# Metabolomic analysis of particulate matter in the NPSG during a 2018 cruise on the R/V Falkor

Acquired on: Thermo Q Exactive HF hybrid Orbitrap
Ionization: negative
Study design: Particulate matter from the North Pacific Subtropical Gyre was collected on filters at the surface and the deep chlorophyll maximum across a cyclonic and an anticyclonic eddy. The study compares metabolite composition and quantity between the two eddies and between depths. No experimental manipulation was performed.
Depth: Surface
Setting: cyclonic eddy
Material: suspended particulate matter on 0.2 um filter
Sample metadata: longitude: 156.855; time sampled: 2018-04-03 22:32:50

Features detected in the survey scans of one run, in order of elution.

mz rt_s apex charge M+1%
111.019 866 2.4e5 - -
219.087 866 1.3e5 - -
72.008 866 1.0e5 - -
149.962 866 8.8e4 - -
80.011 867 1.2e5 - -
194.931 868 3.0e5 - -
238.870 868 1.1e5 - -
339.905 869 2.6e5 - -
128.967 869 1.3e5 - -
171.102 869 1.3e5 - -
60.967 870 5.5e5 - -
60.870 870 4.9e5 - -
102.988 870 2.8e5 - -
61.009 870 1.4e5 - -
149.994 870 1.3e5 - -
240.871 870 1.1e5 - -
333.156 870 9.8e4 - -
259.119 871 1.5e5 - -
150.959 871 1.3e5 - -
237.871 872 1.1e5 - -
61.002 873 5.0e5 - -
105.959 873 1.9e5 - -
96.911 873 1.3e5 - -
215.092 874 2.0e5 - -
113.060 874 1.1e5 - -
61.017 874 5.0e5 - -
256.237 874 1.8e5 - -
172.976 874 1.1e5 - -
61.005 875 1.1e5 - -
117.055 875 9.7e4 - -
60.870 876 4.6e5 - -
166.054 877 1.3e5 - -
112.998 877 1.1e5 - -
61.003 878 1.6e5 - -
134.960 878 1.3e5 - -
194.905 880 8.5e4 - -
133.984 882 4.4e5 - -
196.927 882 1.2e5 - -
103.003 882 9.8e4 - -
118.941 883 6.7e5 - -
155.071 883 9.3e4 - -
87.019 884 9.1e4 - -
60.967 885 5.1e5 - -
131.035 885 4.2e5 - -
61.017 885 3.5e5 - -
116.019 886 1.0e5 - -
83.993 886 9.9e4 - -
149.962 886 9.8e4 - -
99.044 888 2.7e5 - -
114.935 888 2.3e5 - -
157.086 888 1.0e5 - -
130.040 889 7.1e5 - -
118.040 889 7.0e5 - -
163.062 889 6.0e5 - -
157.051 889 5.7e5 - -
171.067 889 5.7e5 - -
82.040 889 5.3e5 - -
133.051 889 5.3e5 - -
65.997 889 5.2e5 - -
90.009 889 5.0e5 - -
124.051 889 4.8e5 - -
95.024 889 4.7e5 - -
93.008 889 4.5e5 - -
108.019 889 4.4e5 - -
110.035 889 4.3e5 - -
147.067 889 3.9e5 - -
177.077 889 3.4e5 - -
144.056 889 3.3e5 - -
186.078 889 3.0e5 - -
149.046 889 2.9e5 - -
116.024 889 2.9e5 - -
160.051 889 2.9e5 - -
172.062 889 2.8e5 - -
94.913 889 2.7e5 - -
164.046 889 2.5e5 - -
137.035 889 2.4e5 - -
111.019 889 2.4e5 - -
97.040 889 2.4e5 - -
61.027 889 2.3e5 - -
201.077 889 2.1e5 - -
96.911 889 2.1e5 - -
146.072 889 1.7e5 - -
60.979 889 1.7e5 - -
166.061 889 1.6e5 - -
119.024 889 1.6e5 - -
72.008 889 1.4e5 - -
123.019 889 1.4e5 - -
191.056 889 1.2e5 - -
183.067 889 1.1e5 - -
133.059 889 1.0e5 - -
61.017 893 3.7e5 - -
61.036 893 2.0e5 - -
155.070 893 9.3e4 - -
227.410 894 1.7e5 - -
100.039 894 9.1e4 - -
60.967 895 4.6e5 - -
150.959 895 1.3e5 - -
60.974 895 1.3e5 - -
60.870 898 3.9e5 - -
150.950 900 1.0e5 - -
116.928 901 4.3e5 - -
157.123 901 3.2e5 - -
231.088 901 1.2e5 - -
134.981 902 5.5e5 - -
61.010 902 1.4e5 - -
116.019 902 9.0e4 - -
114.935 903 2.3e5 - -
94.913 903 1.3e5 - -
60.870 905 4.4e5 - -
164.046 905 1.0e5 - -
96.976 907 8.8e4 - -
133.040 907 1.8e5 - -
84.008 908 1.5e5 - -
61.027 909 2.1e5 - -
60.967 910 5.4e5 - -
61.004 910 1.6e5 - -
195.931 910 9.2e4 - -
98.966 911 5.6e5 - -
205.072 911 2.7e5 - -
149.994 911 1.1e5 - -
152.046 912 1.2e5 - -
131.035 913 6.0e5 - -
82.029 913 5.7e5 - -
122.035 913 4.8e5 - -
61.027 913 2.7e5 - -
198.078 913 2.3e5 - -
96.008 913 2.0e5 - -
146.071 913 1.9e5 - -
173.082 913 1.9e5 - -
110.043 913 1.7e5 - -
160.051 913 1.6e5 - -
184.062 913 1.4e5 - -
166.061 913 1.4e5 - -
150.030 913 1.2e5 - -
157.086 913 1.1e5 - -
210.078 913 1.0e5 - -
100.039 913 9.9e4 - -
72.008 913 9.7e4 - -
158.046 913 9.1e4 - -
90.009 914 2.5e5 - -
146.035 914 1.8e5 - -
216.089 914 1.5e5 - -
108.039 914 1.3e5 - -
118.040 915 5.1e5 - -
171.067 915 4.6e5 - -
164.046 915 1.4e5 - -
135.055 915 1.4e5 - -
183.067 915 9.3e4 - -
60.974 916 2.0e5 - -
69.008 917 2.0e5 - -
61.008 917 1.6e5 - -
113.034 917 1.2e5 - -
60.979 918 1.3e5 - -
97.065 918 1.0e5 - -
60.870 919 4.7e5 - -
94.956 919 1.2e5 - -
134.960 920 1.4e5 - -
185.154 920 9.3e4 - -
134.071 922 1.1e5 - -
119.060 922 9.1e4 - -
176.932 924 1.3e5 - -
133.059 924 1.0e5 - -
98.024 925 3.1e5 - -
107.024 925 2.5e5 - -
147.029 925 1.2e5 - -
155.071 925 9.6e4 - -
157.051 926 5.4e5 - -
130.040 926 4.4e5 - -
175.062 926 3.7e5 - -
61.017 926 2.9e5 - -
89.013 926 1.1e5 - -
219.087 926 1.1e5 - -
115.039 927 2.7e5 - -
80.011 927 1.5e5 - -
191.975 927 1.4e5 - -
103.039 927 1.1e5 - -
61.009 928 1.5e5 - -
149.962 928 9.3e4 - -
156.000 928 1.6e5 - -
61.002 929 3.6e5 - -
213.149 929 1.3e5 - -
158.008 929 1.2e5 - -
133.984 930 4.3e5 - -
83.993 931 1.1e5 - -
135.982 931 8.9e4 - -
96.911 933 1.6e5 - -
61.027 934 2.4e5 - -
98.966 935 5.1e5 - -
94.913 935 1.9e5 - -
60.869 937 3.3e5 - -
61.006 937 1.3e5 - -
160.062 939 1.3e5 - -
203.093 939 1.3e5 - -
139.050 939 1.3e5 - -
289.130 939 1.0e5 - -
210.908 939 1.0e5 - -
256.947 939 1.0e5 - -
185.154 939 9.5e4 - -
61.008 939 1.6e5 - -
94.004 940 1.2e5 - -
157.086 940 1.2e5 - -
69.008 941 1.7e5 - -
171.102 941 1.1e5 - -
82.029 942 5.2e5 - -
60.870 943 5.5e5 - -
60.967 943 4.4e5 - -
123.901 943 3.2e5 - -
61.027 943 3.1e5 - -
107.043 943 2.9e5 - -
114.019 943 1.8e5 - -
100.039 943 1.5e5 - -
138.030 943 1.4e5 - -
110.043 943 1.1e5 - -
96.976 943 1.0e5 - -
146.035 944 2.2e5 - -
227.410 944 1.8e5 - -
135.055 944 1.5e5 - -
191.056 944 1.1e5 - -
61.002 945 4.8e5 - -
61.036 945 2.2e5 - -
116.933 945 1.4e5 - -
60.957 946 3.0e5 - -
175.062 947 4.1e5 - -
93.008 947 3.7e5 - -
60.974 947 1.9e5 - -
94.913 947 1.8e5 - -
173.082 947 1.7e5 - -
150.030 947 1.6e5 - -
108.039 947 1.2e5 - -
188.057 947 1.1e5 - -
183.067 947 1.0e5 - -
61.010 948 1.7e5 - -
89.013 948 1.5e5 - -
228.089 948 1.2e5 - -
194.905 948 9.8e4 - -
114.935 949 2.5e5 - -
209.009 949 2.6e5 - -
91.021 950 2.8e5 - -
149.962 950 1.2e5 - -
165.019 951 1.3e5 - -
128.034 951 1.1e5 - -
105.045 952 6.7e5 - -
163.062 952 6.1e5 - -
118.040 952 5.9e5 - -
130.040 952 5.5e5 - -
159.067 952 4.9e5 - -
171.067 952 4.9e5 - -
107.043 952 4.8e5 - -
107.024 952 4.5e5 - -
90.009 952 4.5e5 - -
82.040 952 4.3e5 - -
110.035 952 3.8e5 - -
121.040 952 3.2e5 - -
94.004 952 2.4e5 - -
144.056 952 2.4e5 - -
119.024 952 2.4e5 - -
69.008 952 2.1e5 - -
94.029 952 1.8e5 - -
96.056 952 1.5e5 - -
184.062 952 1.4e5 - -
140.046 952 1.4e5 - -
133.059 952 1.4e5 - -
135.030 952 9.8e4 - -
157.051 953 4.7e5 - -
191.057 953 1.5e5 - -
72.008 953 1.1e5 - -
60.870 954 3.8e5 - -
134.071 954 1.5e5 - -
80.011 956 1.1e5 - -
184.007 956 1.0e5 - -
83.993 956 9.9e4 - -
98.966 957 4.0e5 - -
116.019 957 1.1e5 - -
61.017 958 4.4e5 - -
284.268 959 9.2e4 - -
108.936 959 9.2e4 - -
125.035 960 2.8e5 - -
161.046 960 2.0e5 - -
108.056 960 1.7e5 - -
128.034 960 1.4e5 - -
190.073 960 1.3e5 - -
117.928 960 1.0e5 - -
110.043 960 1.0e5 - -
348.870 960 1.5e5 - -
136.076 960 9.5e4 - -
178.062 961 1.3e5 - -
108.039 962 1.3e5 - -
228.089 962 1.3e5 - -
139.050 962 1.1e5 - -
194.930 963 1.4e5 - -
61.008 964 1.6e5 - -
61.027 965 2.4e5 - -
60.980 965 1.7e5 - -
60.958 965 1.6e5 - -
152.917 965 1.5e5 - -
273.135 965 8.9e4 - -
60.870 966 4.9e5 - -
194.905 966 1.1e5 - -
60.870 969 5.1e5 - -
149.962 971 1.3e5 - -
171.102 971 1.2e5 - -
243.124 971 1.2e5 - -
133.040 972 2.2e5 - -
94.963 972 1.2e5 - -
131.035 973 6.5e5 - -
157.051 973 4.3e5 - -
187.062 973 2.7e5 - -
174.067 973 1.3e5 - -
166.054 973 1.3e5 - -
158.046 973 1.1e5 - -
135.055 974 1.4e5 - -
163.062 975 6.9e5 - -
134.035 975 6.5e5 - -
133.051 975 5.3e5 - -
107.024 975 5.1e5 - -
175.062 975 4.3e5 - -
111.055 975 4.1e5 - -
152.046 975 2.7e5 - -
216.089 975 2.0e5 - -
150.959 975 1.6e5 - -
83.993 975 1.4e5 - -
191.057 975 1.3e5 - -
165.077 975 1.1e5 - -
147.029 975 1.1e5 - -
110.024 975 1.0e5 - -
112.936 976 1.7e5 - -
289.130 976 1.5e5 - -
348.870 977 1.6e5 - -
95.979 977 1.4e5 - -
136.939 978 3.6e5 - -
123.901 978 3.2e5 - -
61.009 978 1.5e5 - -
284.268 978 9.9e4 - -
60.957 979 1.8e5 - -
60.978 979 1.3e5 - -
133.984 980 4.2e5 - -
61.017 980 3.8e5 - -
61.027 980 2.9e5 - -
60.979 980 1.3e5 - -
107.037 980 1.0e5 - -
140.965 981 4.8e5 - -
157.086 981 9.8e4 - -
134.071 983 2.0e5 - -
100.039 983 1.7e5 - -
72.008 983 1.3e5 - -
127.050 983 1.3e5 - -
112.984 983 9.8e4 - -
83.993 984 9.4e4 - -
110.035 985 4.8e5 - -
147.067 985 4.3e5 - -
172.062 985 3.2e5 - -
144.056 985 3.2e5 - -
160.051 985 3.0e5 - -
116.024 985 2.6e5 - -
202.073 985 2.6e5 - -
161.046 985 2.6e5 - -
166.061 985 2.2e5 - -
139.050 985 2.2e5 - -
113.035 985 2.0e5 - -
61.027 985 1.9e5 - -
135.055 985 1.9e5 - -
120.019 985 1.8e5 - -
110.043 985 1.6e5 - -
138.030 985 1.6e5 - -
227.408 985 1.6e5 - -
96.911 985 1.5e5 - -
164.082 985 1.5e5 - -
158.046 985 1.5e5 - -
112.039 985 1.3e5 - -
191.093 985 1.2e5 - -
135.030 985 1.2e5 - -
179.057 985 1.0e5 - -
97.065 985 1.0e5 - -
188.057 985 1.0e5 - -
60.870 986 4.1e5 - -
151.050 986 1.0e5 - -
65.997 988 5.0e5 - -
67.029 988 2.1e5 - -
94.004 988 1.9e5 - -
104.024 988 1.4e5 - -
165.077 988 1.2e5 - -
119.060 988 1.2e5 - -
87.019 988 9.2e4 - -
98.035 988 9.1e4 - -
122.035 989 6.6e5 - -
107.024 989 4.9e5 - -
95.024 989 4.9e5 - -
108.019 989 4.0e5 - -
61.027 989 1.8e5 - -
164.046 989 1.7e5 - -
213.089 989 1.4e5 - -
157.051 990 7.1e5 - -
121.051 990 6.8e5 - -
130.040 990 6.3e5 - -
118.040 990 6.1e5 - -
159.067 990 5.7e5 - -
171.067 990 5.6e5 - -
133.051 990 5.5e5 - -
60.870 990 5.0e5 - -
150.066 990 5.0e5 - -
